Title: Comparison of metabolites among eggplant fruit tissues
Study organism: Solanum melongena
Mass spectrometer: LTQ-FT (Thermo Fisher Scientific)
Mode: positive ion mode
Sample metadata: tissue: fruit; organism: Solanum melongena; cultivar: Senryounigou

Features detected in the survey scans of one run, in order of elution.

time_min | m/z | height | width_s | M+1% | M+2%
28.60 | 609.319 | 8.7e2 | 69 | - | -
28.64 | 573.353 | 1.6e3 | 16 | - | -
28.64 | 524.343 | 1.4e3 | 52 | - | -
28.64 | 524.418 | 6.7e2 | 11 | - | -
28.67 | 249.206 | 1.5e3 | 184 | - | -
28.67 | 262.188 | 1.1e3 | 72 | - | -
28.67 | 1140.745 | 9.5e2 | 31 | - | -
28.71 | 482.300 | 7.4e2 | 14 | - | -
28.71 | 266.227 | 6.0e2 | 12 | - | -
28.75 | 626.280 | 1.6e3 | 72 | - | -
28.75 | 382.029 | 1.1e3 | 21 | - | -
28.79 | 609.266 | 2.6e3 | 304 | - | -
28.79 | 541.281 | 1.9e3 | 124 | - | -
28.79 | 580.333 | 1.7e3 | 12 | - | -
28.79 | 482.332 | 1.1e3 | 41 | - | -
28.79 | 810.485 | 7.4e2 | 21 | - | -
28.87 | 663.303 | 1.3e3 | 17 | - | -
28.87 | 1123.509 | 9.2e2 | 47 | 79 | -
28.87 | 625.251 | 6.9e2 | 17 | - | -
28.87 | 497.360 | 6.3e2 | 27 | - | -
28.91 | 1140.571 | 1.0e3 | 103 | - | -
28.91 | 1123.550 | 8.5e2 | 74 | - | -
28.91 | 610.246 | 7.7e2 | 44 | - | -
28.91 | 266.236 | 6.1e2 | 12 | - | -
28.95 | 266.233 | 1.8e3 | 62 | - | -
28.95 | 1121.732 | 1.4e3 | 53 | - | -
28.95 | 525.355 | 1.2e3 | 46 | - | -
28.95 | 524.324 | 6.3e2 | 29 | - | -
28.95 | 1120.837 | 6.0e2 | 10 | - | -
28.99 | 665.317 | 2.0e3 | 22 | - | -
28.99 | 680.328 | 1.2e3 | 24 | - | -
28.99 | 405.448 | 1.0e3 | 32 | - | -
28.99 | 405.197 | 9.6e2 | 35 | - | -
28.99 | 610.234 | 8.9e2 | 83 | - | -
28.99 | 1123.987 | 6.9e2 | 24 | - | -
29.03 | 378.016 | 2.2e3 | 84 | - | -
29.03 | 378.029 | 1.5e3 | 383 | - | -
29.03 | 1101.535 | 1.5e3 | 95 | - | -
29.03 | 391.292 | 5.0e2 | 10 | - | -
29.07 | 1101.613 | 2.2e3 | 384 | - | -
29.07 | 573.353 | 1.4e3 | 20 | - | -
29.07 | 377.044 | 1.1e3 | 27 | - | -
29.07 | 525.337 | 1.0e3 | 73 | - | -
29.11 | 694.343 | 2.7e3 | 34 | 45 | -
29.11 | 262.185 | 1.8e3 | 22 | - | -
29.11 | 810.850 | 1.3e3 | 151 | - | -
29.11 | 677.286 | 9.3e2 | 36 | - | -
29.15 | 235.176 | 2.3e3 | 30 | - | -
29.15 | 534.319 | 2.2e3 | 10 | - | -
29.15 | 1123.734 | 1.5e3 | 73 | 58 | -
29.15 | 262.188 | 1.1e3 | 32 | - | -
29.15 | 1118.850 | 8.9e2 | 24 | - | -
29.15 | 1119.599 | 6.8e2 | 30 | - | -
29.20 | 607.264 | 1.1e3 | 20 | - | -
29.20 | 1124.781 | 9.8e2 | 40 | - | -
29.20 | 1133.652 | 8.7e2 | 49 | - | -
29.24 | 559.352 | 9.6e2 | 103 | - | -
29.24 | 610.270 | 8.3e2 | 18 | - | -
29.24 | 377.032 | 7.5e2 | 37 | - | -
29.28 | 382.029 | 1.2e3 | 37 | - | -
29.28 | 262.191 | 1.0e3 | 42 | - | -
29.32 | 810.396 | 1.8e3 | 15 | - | -
29.32 | 608.274 | 1.3e3 | 12 | - | -
29.32 | 524.342 | 1.0e3 | 30 | - | -
29.32 | 609.331 | 8.5e2 | 10 | - | -
29.36 | 376.019 | 2.5e3 | 30 | - | -
29.36 | 810.348 | 1.7e3 | 22 | - | -
29.36 | 1124.552 | 8.1e2 | 17 | - | -
29.40 | 405.197 | 1.4e3 | 144 | - | -
29.40 | 304.641 | 1.3e3 | 112 | - | -
29.40 | 525.346 | 8.5e2 | 69 | - | -
29.40 | 224.186 | 7.9e2 | 13 | - | -
29.40 | 266.228 | 7.3e2 | 30 | - | -
29.40 | 236.180 | 6.1e2 | 35 | - | -
29.45 | 524.332 | 1.3e3 | 20 | - | -
29.45 | 778.540 | 1.1e3 | 58 | - | -
29.45 | 524.416 | 8.2e2 | 10 | - | -
29.45 | 376.010 | 8.0e2 | 20 | - | -
29.45 | 380.012 | 6.1e2 | 22 | - | -
29.49 | 1102.538 | 8.7e2 | 67 | - | -
29.49 | 525.395 | 7.5e2 | 20 | - | -
29.49 | 266.237 | 6.2e2 | 30 | - | -
29.52 | 1134.749 | 1.3e3 | 47 | - | -
29.52 | 811.328 | 7.9e2 | 17 | - | -
29.57 | 577.374 | 2.8e3 | 12 | - | -
29.57 | 470.357 | 1.6e3 | 67 | - | -
29.57 | 304.637 | 1.3e3 | 196 | - | -
29.57 | 1103.752 | 1.0e3 | 32 | - | -
29.57 | 117.589 | 8.5e2 | 18 | - | -
29.61 | 695.347 | 1.7e3 | 20 | - | -
29.61 | 304.641 | 1.4e3 | 22 | - | -
29.61 | 1140.704 | 1.2e3 | 64 | - | -
29.61 | 524.332 | 1.0e3 | 20 | - | -
29.61 | 625.250 | 1.0e3 | 27 | - | -
29.61 | 1123.811 | 9.0e2 | 33 | - | -
29.61 | 378.055 | 8.8e2 | 47 | - | -
29.61 | 810.483 | 7.6e2 | 23 | - | -
29.65 | 1101.784 | 2.7e3 | 402 | - | -
29.65 | 525.362 | 1.0e3 | 17 | - | -
29.65 | 677.254 | 6.2e2 | 23 | - | -
29.69 | 198.185 | 1.3e3 | 57 | - | -
29.69 | 678.320 | 1.2e3 | 15 | - | -
29.69 | 1121.730 | 1.2e3 | 50 | - | -
29.69 | 677.287 | 8.2e2 | 23 | - | -
29.73 | 609.320 | 1.1e3 | 91 | - | -
29.73 | 224.186 | 1.1e3 | 10 | - | -
29.73 | 1120.827 | 1.0e3 | 13 | - | -
29.73 | 1120.782 | 9.0e2 | 32 | - | -
29.73 | 524.409 | 7.3e2 | 13 | - | -
29.78 | 1118.773 | 3.3e3 | 18 | - | -
29.78 | 625.250 | 1.1e3 | 42 | - | -
29.78 | 524.342 | 8.6e2 | 65 | - | -
29.82 | 1140.746 | 8.6e2 | 75 | - | -
29.82 | 607.266 | 7.3e2 | 16 | - | -
29.82 | 1103.615 | 6.4e2 | 15 | - | -
29.82 | 609.212 | 5.6e2 | 25 | - | -
29.86 | 1101.824 | 1.1e3 | 205 | - | -
29.91 | 469.362 | 9.1e2 | 63 | - | -
29.91 | 540.927 | 7.8e2 | 58 | - | -
29.95 | 1102.749 | 2.0e3 | 588 | - | -
29.95 | 550.293 | 1.8e3 | 10 | - | -
29.95 | 378.050 | 1.1e3 | 67 | - | -
29.95 | 524.333 | 1.0e3 | 37 | - | -
29.95 | 405.203 | 9.4e2 | 91 | - | -
29.95 | 1124.515 | 8.7e2 | 71 | - | -
29.95 | 811.330 | 7.6e2 | 16 | - | -
29.99 | 810.894 | 1.4e3 | 32 | - | -
29.99 | 1142.662 | 8.4e2 | 18 | - | -
29.99 | 811.353 | 5.9e2 | 27 | - | -
30.04 | 665.317 | 3.2e3 | 24 | 39 | -
30.04 | 391.284 | 1.8e3 | 31 | - | -
30.04 | 610.247 | 7.9e2 | 47 | - | -
30.04 | 1120.650 | 7.9e2 | 45 | - | -
30.08 | 679.301 | 2.7e3 | 29 | 44 | -
30.08 | 376.019 | 2.3e3 | 34 | - | -
30.08 | 524.363 | 2.1e3 | 37 | - | -
30.08 | 679.352 | 2.1e3 | 19 | 49 | -
30.08 | 679.287 | 1.7e3 | 14 | - | -
30.08 | 679.270 | 1.5e3 | 27 | - | -
30.13 | 575.370 | 1.7e3 | 22 | - | -
30.13 | 696.327 | 1.6e3 | 17 | - | -
30.13 | 1101.577 | 1.3e3 | 29 | - | -
30.13 | 1118.895 | 8.9e2 | 34 | - | -
30.17 | 266.228 | 5.7e2 | 24 | - | -
30.22 | 188.017 | 8.8e2 | 52 | - | -
30.27 | 304.641 | 1.2e3 | 81 | - | -
30.27 | 379.032 | 8.7e2 | 24 | - | -
30.31 | 382.030 | 1.2e3 | 42 | - | -
30.31 | 391.290 | 8.3e2 | 24 | - | -
30.35 | 1104.709 | 1.1e3 | 58 | - | -
30.44 | 550.314 | 2.1e3 | 10 | - | -
30.44 | 1102.788 | 2.0e3 | 118 | - | -
30.44 | 811.463 | 1.1e3 | 65 | - | -
30.44 | 1119.555 | 1.0e3 | 76 | - | -
30.48 | 1119.818 | 1.8e3 | 182 | - | -
30.48 | 575.371 | 1.6e3 | 15 | - | -
30.48 | 1119.642 | 1.2e3 | 104 | - | -
30.48 | 1118.596 | 1.1e3 | 75 | - | -
30.48 | 1123.773 | 9.9e2 | 85 | - | -
30.52 | 1134.750 | 1.2e3 | 65 | - | -
30.57 | 266.232 | 2.1e3 | 162 | - | -
30.57 | 380.022 | 1.3e3 | 86 | - | -
30.61 | 536.334 | 1.6e3 | 10 | - | -
30.61 | 524.403 | 7.4e2 | 26 | - | -
30.61 | 610.269 | 7.1e2 | 60 | - | -
30.61 | 1124.598 | 6.8e2 | 23 | - | -
30.61 | 262.183 | 6.7e2 | 23 | - | -
30.66 | 405.448 | 8.7e2 | 23 | - | -
30.66 | 1120.823 | 7.6e2 | 49 | - | -
30.66 | 377.049 | 6.7e2 | 15 | - | -
30.70 | 541.281 | 2.1e3 | 18 | - | -
30.70 | 380.026 | 1.1e3 | 132 | - | -
30.74 | 236.184 | 2.8e3 | 76 | - | -
30.74 | 378.016 | 2.2e3 | 34 | - | -
30.74 | 709.481 | 1.7e3 | 54 | - | -
30.74 | 679.351 | 7.0e2 | 36 | - | -
30.83 | 1123.704 | 3.2e3 | 235 | - | -
30.83 | 551.854 | 1.5e3 | 96 | 63 | -
30.83 | 762.530 | 1.3e3 | 60 | - | -
30.83 | 551.330 | 7.3e2 | 39 | - | -
30.83 | 379.030 | 7.0e2 | 26 | - | -
30.83 | 236.180 | 6.1e2 | 31 | - | -
30.87 | 249.206 | 1.3e3 | 24 | - | -
30.87 | 715.503 | 6.2e2 | 26 | - | -
30.87 | 551.339 | 6.0e2 | 29 | - | -
30.92 | 249.201 | 5.2e2 | 26 | - | -
30.96 | 541.282 | 1.5e3 | 23 | - | -
30.96 | 189.015 | 1.2e3 | 16 | - | -
30.96 | 198.185 | 1.1e3 | 29 | - | -
30.96 | 559.352 | 1.0e3 | 70 | - | -
30.96 | 625.248 | 8.3e2 | 34 | - | -
30.96 | 1132.788 | 6.3e2 | 18 | - | -
31.00 | 378.050 | 1.2e3 | 64 | - | -
31.00 | 1132.706 | 8.5e2 | 31 | - | -
31.00 | 1125.713 | 7.8e2 | 26 | - | -
31.00 | 679.285 | 6.2e2 | 26 | - | -
31.00 | 1140.567 | 5.6e2 | 21 | - | -
31.05 | 391.286 | 1.2e3 | 39 | - | -
31.05 | 1132.644 | 6.9e2 | 16 | - | -
31.09 | 685.481 | 1.6e3 | 84 | - | -
31.09 | 1494.554 | 1.4e3 | 65 | - | -
31.09 | 382.030 | 9.1e2 | 36 | - | -
31.09 | 811.391 | 8.6e2 | 47 | - | -
31.09 | 1120.787 | 6.7e2 | 36 | - | -
31.09 | 266.235 | 5.8e2 | 31 | - | -
31.13 | 376.019 | 2.3e3 | 52 | - | -
31.13 | 1104.710 | 1.3e3 | 42 | - | -
31.13 | 610.298 | 1.1e3 | 129 | - | -
31.13 | 625.293 | 8.8e2 | 42 | - | -
31.13 | 811.354 | 7.7e2 | 26 | - | -
31.18 | 1118.814 | 2.7e3 | 497 | - | -
31.18 | 681.331 | 1.6e3 | 31 | - | -
31.18 | 235.186 | 1.2e3 | 31 | - | -
31.18 | 1147.760 | 1.2e3 | 23 | - | -
31.18 | 188.017 | 1.1e3 | 89 | - | -
31.18 | 117.589 | 8.6e2 | 26 | - | -
31.18 | 235.166 | 5.3e2 | 18 | - | -
31.22 | 663.310 | 1.6e3 | 38 | - | -
31.22 | 1102.578 | 1.2e3 | 65 | - | -
31.22 | 810.484 | 7.5e2 | 26 | - | -
31.26 | 1124.599 | 9.3e2 | 36 | - | -
31.31 | 551.854 | 2.0e3 | 26 | - | -
31.31 | 663.273 | 1.2e3 | 29 | - | -
31.31 | 357.267 | 8.1e2 | 34 | - | -
31.31 | 188.018 | 6.9e2 | 18 | - | -
31.31 | 266.227 | 5.2e2 | 16 | - | -
31.35 | 745.502 | 2.3e3 | 57 | - | -
31.35 | 714.530 | 1.3e3 | 47 | - | -
31.35 | 778.539 | 1.3e3 | 57 | - | -
31.35 | 1140.704 | 1.3e3 | 36 | - | -
31.35 | 1102.826 | 1.0e3 | 34 | - | -
31.35 | 702.508 | 1.0e3 | 20 | - | -
31.35 | 663.320 | 7.4e2 | 23 | - | -
31.39 | 378.016 | 2.4e3 | 17 | - | -
31.39 | 376.019 | 2.2e3 | 30 | - | -
31.39 | 529.302 | 1.4e3 | 10 | - | -
31.39 | 726.508 | 1.1e3 | 52 | - | -
31.44 | 1140.617 | 1.3e3 | 85 | - | -
31.44 | 810.850 | 1.0e3 | 26 | - | -
31.44 | 1118.857 | 1.0e3 | 13 | - | -
31.44 | 379.030 | 7.5e2 | 21 | - | -
31.48 | 552.310 | 2.4e3 | 9 | - | -
31.52 | 1102.617 | 1.6e3 | 258 | - | -
31.52 | 1124.738 | 1.1e3 | 59 | - | -
31.56 | 715.574 | 1.4e3 | 99 | - | -
31.60 | 877.385 | 2.5e3 | 20 | 49 | -
31.60 | 646.124 | 2.5e3 | 13 | - | -
31.60 | 877.302 | 2.2e3 | 19 | - | -
31.60 | 1124.708 | 2.2e3 | 22 | - | -
31.60 | 269.063 | 1.3e3 | 15 | - | -
31.60 | 377.044 | 1.3e3 | 48 | - | -
31.60 | 1139.566 | 1.3e3 | 58 | - | -
31.60 | 810.892 | 1.2e3 | 35 | - | -
31.60 | 134.537 | 8.6e2 | 15 | - | -
31.63 | 268.573 | 3.1e3 | 10 | - | -
31.63 | 1494.560 | 2.6e3 | 20 | - | -
31.63 | 134.538 | 2.2e3 | 11 | - | -
31.63 | 893.350 | 2.0e3 | 11 | - | -
31.63 | 1123.771 | 1.6e3 | 17 | - | -
31.63 | 1124.793 | 1.1e3 | 13 | - | -
31.67 | 877.408 | 3.2e3 | 13 | - | -
31.67 | 982.627 | 2.8e3 | 13 | - | -
31.67 | 268.575 | 2.5e3 | 9 | - | -
31.67 | 270.074 | 2.4e3 | 8 | - | -
31.67 | 316.275 | 2.1e3 | 10 | - | -
31.67 | 134.541 | 1.9e3 | 8 | - | -
31.67 | 316.296 | 1.6e3 | 10 | - | -
31.67 | 646.082 | 1.4e3 | 17 | - | -
31.70 | 316.271 | 2.4e3 | 8 | - | -
31.70 | 316.292 | 1.9e3 | 10 | - | -
31.70 | 1102.538 | 1.1e3 | 126 | - | -
31.73 | 1123.732 | 1.7e3 | 17 | - | -
31.73 | 1123.594 | 1.7e3 | 51 | - | -
31.81 | 508.340 | 1.6e3 | 41 | - | -
31.84 | 1119.694 | 2.3e3 | 11 | 68 | -
31.84 | 376.019 | 2.0e3 | 13 | - | -
31.88 | 714.588 | 2.0e3 | 82 | - | -
31.88 | 610.299 | 1.0e3 | 29 | - | -
31.88 | 524.362 | 8.1e2 | 15 | - | -
31.93 | 502.314 | 2.6e3 | 25 | - | -
31.93 | 249.207 | 1.8e3 | 16 | - | -
31.93 | 467.277 | 1.6e3 | 16 | - | -
31.93 | 1142.661 | 1.1e3 | 35 | - | -
31.97 | 540.947 | 2.8e3 | 60 | - | -
32.01 | 266.232 | 2.1e3 | 66 | - | -
32.01 | 1134.747 | 1.7e3 | 21 | - | -
32.01 | 382.030 | 1.4e3 | 27 | - | -
32.01 | 1119.600 | 1.0e3 | 100 | - | -
32.01 | 378.050 | 1.0e3 | 89 | - | -
32.01 | 663.243 | 8.7e2 | 19 | - | -
32.01 | 117.589 | 7.9e2 | 32 | - | -
32.01 | 405.448 | 7.8e2 | 46 | - | -
32.01 | 376.009 | 6.8e2 | 32 | - | -
32.01 | 1123.619 | 6.6e2 | 27 | - | -
32.06 | 664.305 | 2.3e3 | 32 | - | -
32.06 | 609.266 | 2.2e3 | 62 | - | -
32.06 | 304.637 | 1.3e3 | 79 | - | -
32.06 | 810.851 | 1.3e3 | 49 | - | -
32.06 | 486.291 | 1.1e3 | 18 | - | -
32.06 | 663.271 | 9.6e2 | 32 | - | -
32.06 | 679.334 | 9.1e2 | 16 | - | -
32.06 | 610.234 | 7.9e2 | 61 | - | -
32.11 | 1118.637 | 2.2e3 | 230 | - | -
32.11 | 663.311 | 1.2e3 | 47 | 35 | -
32.11 | 680.297 | 9.7e2 | 27 | - | -
32.11 | 1140.704 | 9.0e2 | 23 | - | -
32.11 | 1124.559 | 8.7e2 | 24 | - | -
32.11 | 663.320 | 6.5e2 | 35 | 66 | -
32.15 | 235.177 | 2.4e3 | 72 | 20 | -
32.15 | 380.042 | 1.2e3 | 61 | - | -
32.15 | 610.246 | 7.2e2 | 19 | - | -
32.15 | 378.007 | 6.6e2 | 24 | - | -
32.19 | 811.919 | 3.0e3 | 16 | - | -
32.19 | 376.019 | 2.3e3 | 30 | - | -
32.19 | 611.287 | 1.1e3 | 110 | - | -
32.19 | 1118.852 | 9.7e2 | 30 | 76 | -
32.19 | 714.467 | 9.2e2 | 16 | - | -
32.23 | 1147.761 | 1.3e3 | 38 | - | -
32.23 | 1104.708 | 1.1e3 | 31 | - | -
32.23 | 266.227 | 6.6e2 | 56 | - | -
32.28 | 559.353 | 1.4e3 | 27 | - | -
32.28 | 626.280 | 1.3e3 | 43 | - | -
32.28 | 405.197 | 1.0e3 | 105 | - | -
32.28 | 522.356 | 9.8e2 | 38 | - | -
32.28 | 236.188 | 5.5e2 | 30 | - | -
32.33 | 715.540 | 1.5e3 | 27 | - | -
32.37 | 379.046 | 9.1e2 | 37 | - | -
32.37 | 625.290 | 7.8e2 | 27 | - | -
32.42 | 1124.586 | 9.0e2 | 19 | - | -
32.42 | 680.344 | 5.8e2 | 16 | - | -
32.42 | 236.179 | 4.5e2 | 22 | - | -
32.51 | 1101.823 | 1.1e3 | 90 | - | -
32.55 | 1123.777 | 8.8e2 | 149 | 62 | -
32.60 | 376.019 | 2.0e3 | 19 | - | -
32.60 | 1119.780 | 1.9e3 | 76 | - | -
32.60 | 540.927 | 6.4e2 | 27 | - | -
32.64 | 380.026 | 1.2e3 | 21 | - | -
32.64 | 117.589 | 8.0e2 | 29 | - | -
32.64 | 357.271 | 7.9e2 | 19 | - | -
32.64 | 1103.792 | 7.2e2 | 27 | - | -
32.69 | 541.281 | 2.2e3 | 48 | - | -
32.69 | 1121.732 | 1.2e3 | 141 | - | -
32.69 | 1494.551 | 1.1e3 | 13 | - | -
32.69 | 666.289 | 7.7e2 | 18 | - | -
32.69 | 469.338 | 7.5e2 | 37 | - | -
32.73 | 379.038 | 3.1e3 | 51 | - | -
32.73 | 686.484 | 1.4e3 | 27 | - | -
32.73 | 716.526 | 8.4e2 | 43 | - | -
32.73 | 665.256 | 8.3e2 | 34 | - | -
32.73 | 1133.788 | 7.7e2 | 19 | - | -
32.73 | 405.448 | 7.0e2 | 26 | - | -
32.73 | 235.170 | 5.8e2 | 36 | - | -
32.77 | 378.016 | 2.3e3 | 44 | - | -
32.77 | 188.017 | 1.1e3 | 76 | - | -
32.77 | 810.828 | 1.1e3 | 63 | - | -
32.77 | 1123.807 | 7.7e2 | 26 | - | -
32.77 | 745.522 | 6.6e2 | 29 | - | -
32.82 | 665.288 | 1.7e3 | 34 | - | -
32.86 | 610.299 | 1.0e3 | 24 | - | -
32.86 | 1132.702 | 9.2e2 | 13 | - | -
32.86 | 266.237 | 9.0e2 | 37 | - | -
32.86 | 540.592 | 7.8e2 | 60 | - | -
32.86 | 378.056 | 5.4e2 | 52 | - | -
32.90 | 679.332 | 1.4e3 | 34 | - | -
32.90 | 716.579 | 8.3e2 | 36 | - | -
32.95 | 1139.700 | 1.7e3 | 61 | - | -
32.95 | 665.334 | 1.4e3 | 13 | - | -
32.95 | 665.349 | 1.2e3 | 23 | - | -
32.95 | 1102.541 | 1.0e3 | 47 | - | -
32.99 | 376.019 | 2.0e3 | 15 | - | -
32.99 | 228.196 | 1.9e3 | 23 | - | -
32.99 | 1140.745 | 8.0e2 | 44 | - | -
33.03 | 609.229 | 1.4e3 | 130 | - | -
33.03 | 318.305 | 1.0e3 | 13 | - | -
33.07 | 551.352 | 2.6e3 | 26 | - | -
33.07 | 1104.709 | 1.1e3 | 96 | - | -
33.11 | 625.249 | 1.1e3 | 71 | - | -
33.11 | 1139.568 | 1.1e3 | 31 | - | -
33.11 | 810.485 | 8.8e2 | 23 | - | -
33.11 | 188.018 | 7.5e2 | 47 | - | -
33.11 | 379.028 | 7.4e2 | 49 | - | -
33.11 | 810.507 | 6.5e2 | 18 | - | -
33.16 | 756.554 | 1.9e3 | 65 | - | -
33.16 | 607.264 | 1.2e3 | 18 | - | -
33.16 | 469.361 | 9.1e2 | 29 | - | -
33.16 | 1103.756 | 8.8e2 | 39 | - | -
33.16 | 377.031 | 8.1e2 | 33 | - | -
33.20 | 711.497 | 6.7e2 | 26 | - | -
33.24 | 810.393 | 1.6e3 | 166 | - | -
33.24 | 1123.733 | 1.5e3 | 92 | - | -
33.24 | 1118.852 | 1.2e3 | 75 | - | -
33.24 | 1125.714 | 9.3e2 | 26 | - | -
33.24 | 380.012 | 7.1e2 | 57 | - | -
33.24 | 405.203 | 5.9e2 | 18 | - | -
33.29 | 811.375 | 1.1e3 | 260 | - | -
33.29 | 469.339 | 8.5e2 | 26 | - | -
33.29 | 357.253 | 8.1e2 | 37 | - | -
33.29 | 610.247 | 7.3e2 | 21 | - | -
33.33 | 541.282 | 1.9e3 | 39 | - | -
33.33 | 357.272 | 9.8e2 | 81 | - | -
